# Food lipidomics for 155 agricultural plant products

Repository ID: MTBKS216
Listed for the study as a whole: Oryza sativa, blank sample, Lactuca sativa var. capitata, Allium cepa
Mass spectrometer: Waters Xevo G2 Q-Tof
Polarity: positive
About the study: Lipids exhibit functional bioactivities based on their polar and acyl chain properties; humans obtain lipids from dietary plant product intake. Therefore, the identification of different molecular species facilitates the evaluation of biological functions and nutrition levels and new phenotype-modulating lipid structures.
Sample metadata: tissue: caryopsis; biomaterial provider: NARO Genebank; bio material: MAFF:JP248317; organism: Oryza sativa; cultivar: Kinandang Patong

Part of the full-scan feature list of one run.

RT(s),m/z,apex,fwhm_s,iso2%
338,246.1722,6.2e2,9,-
338,127.0745,6.1e2,9,-
339,712.6181,8.9e2,10,-
340,149.9308,2.0e3,26,-
340,190.9571,1.6e3,20,-
340,694.6069,1.1e3,9,-
340,269.2417,7.0e2,6,-
340,768.6613,7.0e2,7,-
341,709.6133,2.0e3,12,-
341,171.1506,1.4e3,13,-
341,710.6069,9.3e2,12,-
341,627.5445,8.1e2,9,-
341,662.4898,7.1e2,8,-
341,267.1615,7.1e2,8,-
341,318.1862,6.3e2,10,-
341,285.1688,6.3e2,13,-
341,729.4411,6.2e2,7,-
342,760.5972,8.3e2,16,-
342,309.2216,6.6e2,6,-
344,251.1874,1.5e3,13,-
345,260.1483,7.8e2,26,-
345,755.6588,6.6e2,4,-
345,213.1113,8.4e2,17,-
345,103.1120,7.8e2,15,-
345,596.6034,6.7e2,7,-
345,288.1774,6.3e2,10,-
346,795.6235,8.8e2,6,-
346,171.0970,8.5e2,4,-
347,802.6491,1.3e3,6,-
347,209.1168,8.1e2,19,-
348,260.1533,6.9e2,5,-
348,201.1143,6.7e2,10,-
348,669.5438,1.7e3,2,-
348,239.1273,1.0e3,4,-
348,829.6900,7.3e2,4,-
348,141.0901,6.6e2,14,-
349,692.6098,9.7e2,5,-
349,115.0755,9.6e2,4,-
349,927.7385,7.4e2,7,-
349,234.1372,6.4e2,10,-
350,678.5737,9.3e2,2,-
350,651.6422,8.6e2,4,-
350,444.4046,7.6e2,20,-
350,627.5696,7.4e2,7,-
350,930.7624,2.0e3,1,-
350,427.3814,1.7e3,6,-
350,229.1426,1.4e3,2,-
350,544.5297,9.6e2,5,-
350,399.3361,8.0e2,2,-
350,245.1370,6.9e2,4,-
350,393.2908,6.1e2,8,-
351,856.6693,9.0e2,2,-
351,195.1217,7.8e2,13,-
351,449.3443,6.1e2,3,-
351,926.7358,1.1e3,14,-
351,197.1167,1.0e3,3,-
351,123.0801,7.4e2,34,-
351,906.7659,9.9e2,2,-
351,974.7958,8.5e2,5,-
351,139.0512,6.6e2,4,-
351,854.6879,1.9e3,4,-
351,736.6420,1.4e3,2,-
351,831.6898,8.2e2,2,-
352,227.1280,2.0e3,53,-
352,859.6377,1.2e3,2,-
352,828.6810,9.2e2,3,-
352,902.7486,8.9e2,2,-
352,816.6673,1.3e3,3,-
352,792.6655,9.7e2,9,-
352,795.6092,9.3e2,5,-
352,185.1157,9.2e2,22,-
352,399.3462,1.2e3,5,-
352,850.6933,1.1e3,4,-
352,201.1175,8.7e2,3,-
352,444.4082,7.6e2,2,-
352,996.7881,6.3e2,2,-
352,760.6029,6.2e2,2,-
352,304.1745,6.0e2,9,-
353,251.1851,1.8e3,4,-
353,549.4939,1.2e3,2,-
353,255.1256,7.6e2,2,-
353,262.1650,6.1e2,2,-
353,260.1492,9.0e2,4,-
353,114.0922,8.7e2,2,-
353,428.3794,8.4e2,5,-
353,237.1738,8.0e2,5,-
353,964.7282,7.8e2,3,-
353,269.1339,6.3e2,3,-
353,171.1547,6.2e2,3,-
353,704.6150,1.3e3,5,-
353,995.7718,1.0e3,3,-
353,705.6126,9.5e2,4,-
353,338.3435,9.0e2,2,-
353,309.2251,8.1e2,2,-
354,227.1284,2.0e3,21,-
354,931.7678,1.5e3,3,-
354,816.6498,9.6e2,4,-
354,844.6817,7.8e2,2,-
354,888.7160,6.9e2,2,-
354,818.6770,6.7e2,3,-
